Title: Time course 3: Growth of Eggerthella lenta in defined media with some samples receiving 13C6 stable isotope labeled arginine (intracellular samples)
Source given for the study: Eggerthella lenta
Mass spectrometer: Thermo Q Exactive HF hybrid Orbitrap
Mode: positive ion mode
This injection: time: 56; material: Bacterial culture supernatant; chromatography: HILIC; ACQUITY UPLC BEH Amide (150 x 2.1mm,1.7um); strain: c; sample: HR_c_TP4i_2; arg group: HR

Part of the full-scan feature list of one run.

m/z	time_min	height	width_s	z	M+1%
122.9641	1.24	1.3e5	4	-	-
331.9162	1.24	1.2e5	6	-	-
304.9027	1.24	1.2e5	10	-	-
116.9518	1.24	1.2e5	9	-	-
98.0136	1.24	1.1e5	12	-	-
104.9590	1.24	9.6e4	9	-	-
187.9813	1.24	9.1e4	4	-	-
114.0990	1.25	3.7e5	10	-	-
114.1134	1.25	3.2e5	5	-	-
228.1790	1.25	2.7e5	4	-	-
448.3377	1.25	1.8e5	2	-	-
232.0273	1.25	1.6e5	4	-	-
313.9291	1.25	1.3e5	29	-	-
419.3161	1.25	1.1e5	13	-	-
188.0931	1.25	1.1e5	3	-	-
253.0479	1.25	9.4e4	3	-	-
361.9083	1.26	4.4e5	2	-	-
115.0970	1.26	1.8e5	4	-	-
337.1214	1.26	8.1e4	19	-	-
470.3508	1.27	1.3e5	2	-	-
223.2166	1.27	8.0e4	5	-	-
221.1745	1.27	7.8e4	4	-	-
84.0445	1.28	7.1e4	5	-	-
272.2223	1.29	2.7e5	2	-	-
99.0554	1.29	4.8e4	5	-	-
114.0687	1.29	3.8e5	10	-	-
214.1433	1.29	1.9e5	5	-	-
311.2697	1.30	8.8e4	7	-	-
217.0978	1.30	8.6e4	3	-	-
236.2127	1.30	7.4e4	8	-	-
157.1702	1.30	7.3e4	34	-	-
170.1542	1.30	4.7e4	3	-	-
258.2067	1.31	1.5e5	3	-	-
73.0649	1.31	8.8e4	6	-	-
141.9713	1.31	6.6e4	4	-	-
105.0700	1.31	6.4e4	29	-	-
234.1152	1.31	5.8e4	4	-	-
209.9459	1.33	2.6e5	4	-	-
291.9992	1.33	2.1e5	5	-	-
464.8906	1.33	1.6e5	3	-	-
195.9937	1.33	1.3e5	45	-	-
156.9862	1.33	1.2e5	4	-	-
501.8066	1.33	1.2e5	5	-	-
87.0999	1.33	7.8e4	4	-	-
197.1670	1.33	6.3e4	9	-	-
339.1369	1.34	5.1e5	2	-	-
355.8767	1.34	3.3e5	4	-	-
224.2009	1.34	2.8e5	335	-	-
208.1700	1.34	2.7e5	2	-	-
180.1748	1.34	2.3e5	2	-	-
330.3007	1.34	2.2e5	12	-	-
341.9242	1.34	1.9e5	37	-	-
61.0468	1.34	1.7e5	2	-	-
214.1192	1.34	1.5e5	6	-	-
115.9595	1.34	1.4e5	4	-	-
373.8872	1.34	1.4e5	4	-	-
394.9077	1.34	1.0e5	3	-	-
94.0653	1.34	9.1e4	14	-	-
93.0739	1.34	7.5e4	44	-	-
95.0857	1.34	6.9e4	7	-	-
117.0739	1.34	6.2e4	10	-	-
327.1740	1.35	2.1e5	4	-	-
154.9671	1.35	1.5e5	45	-	-
130.0976	1.35	1.1e5	9	-	-
73.0843	1.35	1.1e5	7	-	-
314.2177	1.35	7.9e4	4	-	-
78.0423	1.35	7.5e4	38	-	-
253.0480	1.35	6.5e4	3	-	-
182.9763	1.36	3.3e5	38	-	-
400.9733	1.36	2.3e5	3	-	-
309.2538	1.36	1.7e5	4	-	-
155.1181	1.36	9.3e4	8	-	-
144.0657	1.36	9.0e4	19	-	-
196.1520	1.36	7.8e4	10	-	-
275.2331	1.37	4.1e5	2	-	-
184.1697	1.37	1.3e5	3	-	-
158.0966	1.37	7.4e4	36	-	-
184.9894	1.38	2.1e5	3	-	-
328.0913	1.38	1.8e5	4	-	-
107.0731	1.38	1.2e5	5	-	-
233.1221	1.38	7.9e4	11	-	-
220.1704	1.38	6.7e4	5	-	-
167.0897	1.38	6.6e4	8	-	-
328.2335	1.38	5.2e4	4	-	-
326.0929	1.39	3.7e5	5	-	-
214.0353	1.39	2.8e5	7	-	-
214.0637	1.39	1.3e5	3	-	-
330.2465	1.39	1.2e5	7	-	-
140.9668	1.39	9.8e4	6	-	-
174.1492	1.39	9.8e4	4	-	-
97.9727	1.39	9.1e4	18	-	-
309.8955	1.41	6.3e4	45	-	-
214.1444	1.42	2.9e5	5	-	-
170.1542	1.42	1.3e5	2	-	-
303.2726	1.42	1.0e5	23	-	-
175.0868	1.42	9.3e4	7	-	-
461.2732	1.42	5.0e4	5	-	-
141.9534	1.43	3.2e5	2	-	-
182.9777	1.43	2.9e5	14	-	-
284.0583	1.43	1.8e5	2	-	-
144.9882	1.43	1.7e5	37	-	-
96.0445	1.43	1.5e5	8	-	-
226.0124	1.43	1.4e5	31	-	-
99.0138	1.43	8.3e4	12	-	-
505.7495	1.43	5.9e4	13	-	-
104.9590	1.43	5.9e4	5	-	-
316.7975	1.43	5.6e4	6	-	-
390.7978	1.43	5.3e4	8	-	-
209.1384	1.44	3.1e5	6	-	-
174.0551	1.44	3.0e5	6	-	-
198.1769	1.44	2.9e5	4	-	-
210.1708	1.44	5.8e4	4	-	-
99.0554	1.44	5.3e4	10	-	-
182.9726	1.45	1.1e5	26	-	-
154.1592	1.45	5.9e4	9	-	-
197.1670	1.45	5.7e4	10	-	-
214.1479	1.45	3.3e5	29	-	-
328.8926	1.45	1.1e5	44	-	-
99.9481	1.45	6.7e4	29	-	-
338.3422	1.45	6.6e4	11	-	-
167.0897	1.45	6.1e4	9	-	-
394.3532	1.45	5.6e4	5	-	-
122.9642	1.45	4.7e4	14	-	-
141.9667	1.46	2.6e5	6	-	-
165.1125	1.46	9.2e4	5	-	-
231.1302	1.46	8.1e4	8	-	-
141.9706	1.46	7.8e4	6	-	-
234.1153	1.46	7.4e4	44	-	-
90.5071	1.46	6.7e4	8	-	-
141.9995	1.46	5.7e4	31	-	-
214.0347	1.47	2.8e5	5	-	-
198.1768	1.47	2.7e5	2	-	-
160.1334	1.47	8.5e4	10	-	-
127.9754	1.47	5.9e4	5	-	-
73.0649	1.47	5.7e4	5	-	-
156.1384	1.47	5.4e4	3	-	-
229.2000	1.47	5.1e4	20	-	-
190.1231	1.47	4.5e4	5	-	-
214.1089	1.48	4.6e5	7	-	-
184.1336	1.48	3.0e5	3	-	-
214.1441	1.48	2.9e5	4	-	-
202.1436	1.48	1.6e5	3	-	-
141.9692	1.48	1.1e5	12	-	-
214.0582	1.48	1.0e5	10	-	-
127.1231	1.49	4.2e4	8	-	-
140.9667	1.50	8.2e4	5	-	-
118.9430	1.50	7.9e4	25	-	-
270.1916	1.50	5.0e4	7	-	-
494.8127	1.50	4.5e4	6	-	-
198.1769	1.51	2.8e5	7	-	-
253.1651	1.51	1.1e5	4	-	-
408.7879	1.51	1.0e5	20	-	-
141.9903	1.51	9.9e4	24	-	-
197.1674	1.51	9.5e4	9	-	-
158.1654	1.51	9.4e4	4	-	-
288.1991	1.51	9.2e4	8	-	-
217.0979	1.51	7.3e4	10	-	-
214.0602	1.51	6.7e4	3	-	-
184.5399	1.51	6.3e4	8	-	-
229.1920	1.51	4.4e4	4	-	-
272.2950	1.52	3.1e5	28	1	24
285.2902	1.52	7.5e4	13	-	-
536.7278	1.52	7.1e4	11	-	-
84.0446	1.52	6.9e4	20	-	-
258.1704	1.52	6.5e4	4	-	-
127.0980	1.52	6.4e4	21	-	-
155.1181	1.52	6.1e4	6	-	-
438.3794	1.52	4.7e4	12	-	-
224.9885	1.53	1.2e5	36	-	-
228.0083	1.53	7.3e4	7	-	-
214.1309	1.53	7.3e4	13	-	-
119.0715	1.53	4.8e4	10	-	-
184.9894	1.54	1.3e5	6	-	-
108.5176	1.54	8.3e4	23	-	-
196.2200	1.54	8.2e4	24	-	-
228.2322	1.54	6.5e4	48	-	-
139.9926	1.54	4.1e4	6	-	-
97.0398	1.54	1.5e5	7	-	-
104.0707	1.54	8.9e4	26	-	-
97.9647	1.54	6.9e4	10	-	-
214.0468	1.54	5.3e4	4	-	-
137.1075	1.54	5.3e4	16	-	-
277.8604	1.54	5.1e4	19	-	-
316.7974	1.54	4.7e4	9	-	-
651.6805	1.54	4.4e4	4	-	-
304.9023	1.55	6.7e4	39	-	-
130.0501	1.55	4.8e4	8	-	-
137.9645	1.55	4.4e4	7	-	-
161.9734	1.56	4.9e4	10	-	-
181.0150	1.56	4.0e4	6	-	-
214.1506	1.57	2.0e5	5	-	-
214.0638	1.57	1.7e5	6	-	-
214.1199	1.57	1.3e5	25	-	-
196.1548	1.57	9.8e4	8	-	-
196.1835	1.57	7.5e4	5	-	-
314.2174	1.57	6.4e4	7	-	-
90.5071	1.57	5.5e4	8	-	-
198.1493	1.58	4.9e5	10	-	-
302.2694	1.58	4.7e5	27	-	-
316.3213	1.58	9.2e4	21	-	-
318.9082	1.58	8.2e4	21	-	-
140.9667	1.58	7.5e4	8	-	-
241.1844	1.58	4.3e4	5	-	-
200.9724	1.59	1.4e5	51	-	-
356.0443	1.59	5.9e4	15	-	-
123.0806	1.59	5.7e4	5	-	-
160.1335	1.59	5.4e4	3	-	-
153.1388	1.59	5.3e4	12	-	-
119.9753	1.59	4.8e4	4	-	-
170.1177	1.60	6.8e5	4	-	-
79.0213	1.60	4.1e5	4	-	-
136.1123	1.60	3.9e5	4	-	-
188.1285	1.60	2.9e5	4	-	-
144.9890	1.60	1.7e5	28	-	-
233.1865	1.60	1.0e5	2	-	-
198.1959	1.60	7.4e4	5	-	-
117.0741	1.60	6.9e4	22	-	-
97.9726	1.60	6.7e4	6	-	-
142.9864	1.60	5.0e4	4	-	-
99.0136	1.61	6.2e4	2	-	-
152.1072	1.61	5.9e4	7	-	-
137.9986	1.61	4.4e4	3	-	-
141.9272	1.62	1.1e5	19	-	-
139.9925	1.62	4.5e4	10	-	-
214.1312	1.63	9.5e4	6	-	-
197.1681	1.63	9.1e4	11	-	-
214.0508	1.63	8.4e4	4	-	-
110.0602	1.63	8.0e4	15	-	-
89.0710	1.63	6.9e4	5	-	-
196.1192	1.63	6.7e4	16	-	-
200.0741	1.63	6.0e4	5	-	-
144.9502	1.63	5.4e4	38	-	-
128.9631	1.63	4.9e4	16	-	-
76.0394	1.63	4.8e4	18	-	-
117.1104	1.63	4.6e4	5	-	-
119.0716	1.63	4.5e4	7	-	-
127.9754	1.63	4.0e4	4	-	-
388.3422	1.63	7.3e4	3	-	-
106.0500	1.63	4.9e4	5	-	-
240.1811	1.64	3.6e5	6	-	-
198.1768	1.64	2.7e5	4	-	-
133.0862	1.64	1.6e5	6	-	-
114.9352	1.64	5.8e4	12	-	-
212.1494	1.65	3.4e5	7	-	-
206.9950	1.65	3.2e5	4	-	-
99.0135	1.65	1.0e5	3	-	-
177.1123	1.65	6.8e4	5	-	-
536.7278	1.65	6.2e4	4	-	-
182.0220	1.65	4.9e4	5	-	-
180.1500	1.65	4.5e4	7	-	-
276.8973	1.66	6.6e4	19	-	-
131.1626	1.66	6.5e4	26	-	-
152.0708	1.66	6.2e4	5	-	-
217.0979	1.66	6.1e4	6	-	-
194.1735	1.66	6.0e4	17	-	-
104.9591	1.66	5.4e4	37	-	-
298.8932	1.66	5.4e4	11	-	-
144.9924	1.66	4.6e4	5	-	-
176.1438	1.66	4.3e4	5	-	-
133.9271	1.67	7.1e4	73	-	-
154.1593	1.67	5.3e4	10	-	-
347.9464	1.67	5.2e4	3	-	-
218.0912	1.67	4.5e4	5	-	-
184.0969	1.68	3.6e5	9	1	15
89.0598	1.68	2.6e5	6	-	-
198.1769	1.68	2.3e5	3	-	-
332.3306	1.68	8.5e4	4	-	-
215.1506	1.68	4.3e4	4	-	-
109.0225	1.69	6.0e4	18	-	-
168.1233	1.70	5.0e5	6	-	-
196.1554	1.70	3.3e5	6	-	-
141.9528	1.70	2.7e5	19	-	-
173.0787	1.70	7.1e4	5	-	-
331.9165	1.70	6.9e4	45	-	-
111.0554	1.70	6.7e4	25	-	-
332.3162	1.71	5.5e5	23	-	-
123.0555	1.71	4.8e5	5	-	-
200.1279	1.71	1.5e5	6	-	-
304.3002	1.71	1.4e5	2	-	-
124.0758	1.71	1.0e5	8	-	-
284.2070	1.71	1.0e5	5	-	-
357.3477	1.71	7.6e4	26	-	-
97.0762	1.71	7.2e4	28	-	-
99.0554	1.71	5.5e4	6	-	-
136.0218	1.71	5.1e4	13	-	-
145.1054	1.71	5.1e4	14	-	-
164.1072	1.71	4.9e4	4	-	-
197.1669	1.71	8.6e4	15	-	-
258.8861	1.71	5.5e4	10	-	-
356.0444	1.71	4.7e4	4	-	-
130.0501	1.72	6.5e4	7	-	-
284.3316	1.73	2.2e5	2	-	-
208.1699	1.73	6.4e4	56	-	-
221.9938	1.73	6.0e4	27	-	-
136.0758	1.73	5.5e4	15	-	-
114.9353	1.73	5.0e4	14	-	-
181.0152	1.73	4.3e4	10	-	-
198.1769	1.74	2.6e5	11	-	-
283.1754	1.74	2.4e5	11	-	-
99.9692	1.74	7.9e4	5	-	-
214.2044	1.74	5.8e4	13	-	-
183.9622	1.74	4.2e4	3	-	-
159.1130	1.75	2.4e5	12	-	-
156.1021	1.75	1.8e5	4	-	-
174.1129	1.75	1.1e5	4	-	-
214.0606	1.75	1.0e5	6	-	-
99.0138	1.75	7.6e4	8	-	-
214.1358	1.75	7.3e4	5	-	-
449.8148	1.75	5.5e4	6	-	-
241.9989	1.76	7.7e4	3	-	-
167.0898	1.76	6.5e4	17	-	-
97.9727	1.76	5.9e4	9	-	-
143.0897	1.76	4.0e4	8	-	-
146.0602	1.77	6.4e5	6	1	11
93.0449	1.77	1.6e5	4	-	-
217.0978	1.77	7.7e4	4	-	-
314.0146	1.77	6.5e4	21	-	-
233.1220	1.77	6.4e4	34	-	-
140.0474	1.77	6.1e4	2	-	-
143.1180	1.77	4.8e4	4	-	-
390.7980	1.77	4.4e4	5	-	-
198.1960	1.78	8.2e4	6	-	-
139.9959	1.78	7.9e4	17	-	-
140.9668	1.78	7.9e4	15	-	-
494.8121	1.78	6.6e4	7	-	-
159.0268	1.78	5.3e4	12	-	-
139.9925	1.78	4.8e4	5	-	-
316.7973	1.78	4.8e4	5	-	-
77.9988	1.79	4.4e4	5	-	-
214.0315	1.80	3.7e5	27	-	-
214.1500	1.80	2.5e5	11	1	16
182.9773	1.80	1.9e5	3	-	-
354.9323	1.80	1.3e5	46	-	-
141.9286	1.80	9.6e4	19	-	-
182.9405	1.80	9.4e4	22	-	-
196.1197	1.80	8.6e4	23	-	-
214.1331	1.80	6.2e4	3	-	-
432.2384	1.80	5.9e4	6	-	-
99.0918	1.80	5.8e4	22	-	-
181.1700	1.80	4.0e4	6	-	-
184.9894	1.81	1.5e5	19	-	-
248.1288	1.81	1.1e5	4	-	-
298.1341	1.81	8.5e4	2	-	-
99.0137	1.81	8.3e4	5	-	-
164.1072	1.81	4.0e4	5	-	-
344.2282	1.82	4.0e5	13	1	19
183.0007	1.82	7.4e4	14	-	-
214.0295	1.83	2.0e5	5	-	-
214.0568	1.83	8.5e4	5	-	-
74.1080	1.83	7.2e4	16	-	-
70.9419	1.83	6.8e4	31	-	-
213.2079	1.84	5.9e4	6	-	-
246.0062	1.84	5.9e4	3	-	-
74.0787	1.85	4.0e5	7	-	-
141.9536	1.85	2.0e5	3	-	-
221.0112	1.85	9.8e4	5	-	-
350.9099	1.85	5.0e4	4	-	-
161.9735	1.85	4.7e4	20	-	-
153.1388	1.85	4.4e4	5	-	-
183.9621	1.85	4.1e4	4	-	-
214.0702	1.86	3.7e5	3	-	-
388.2545	1.86	3.0e5	5	-	-
141.9530	1.86	2.9e5	13	-	-
182.9772	1.86	2.0e5	2	-	-
101.1074	1.86	1.9e5	62	-	-
92.0892	1.86	1.1e5	6	-	-
141.9476	1.86	1.0e5	7	-	-
250.9854	1.86	8.4e4	4	-	-
438.3789	1.86	4.7e4	4	-	-
246.2428	1.86	4.1e4	4	-	-
394.3528	1.86	4.0e4	7	-	-
128.1184	1.86	1.8e5	51	-	-
194.1181	1.86	7.7e4	5	-	-
218.1538	1.86	7.3e4	124	-	-
127.0980	1.86	6.1e4	13	-	-
153.1024	1.86	4.1e4	7	-	-
196.1782	1.87	2.5e5	16	-	-
122.0712	1.87	1.5e5	2	-	-
200.2372	1.87	1.3e5	4	-	-
182.9977	1.87	1.2e5	38	-	-
198.1956	1.87	9.8e4	2	-	-
99.9690	1.87	7.8e4	10	-	-
196.1179	1.87	6.3e4	4	-	-
158.0812	1.87	5.7e4	6	-	-
182.0222	1.87	5.6e4	8	-	-
273.2536	1.87	5.5e4	20	-	-
80.0496	1.87	5.1e4	5	-	-
144.9927	1.87	5.0e4	12	-	-
258.2791	1.88	1.2e5	2	-	-
242.1755	1.88	7.7e4	6	-	-
184.5399	1.88	6.0e4	25	-	-
196.1875	1.88	5.2e4	4	-	-
215.1049	1.89	1.1e5	9	-	-
214.1243	1.89	1.1e5	7	-	-
121.0886	1.89	9.8e4	4	-	-
198.1959	1.89	7.8e4	5	-	-
90.5071	1.89	5.2e4	14	-	-
107.0730	1.90	1.1e5	4	-	-
260.1862	1.90	9.3e4	5	-	-
404.8164	1.90	4.9e4	10	-	-
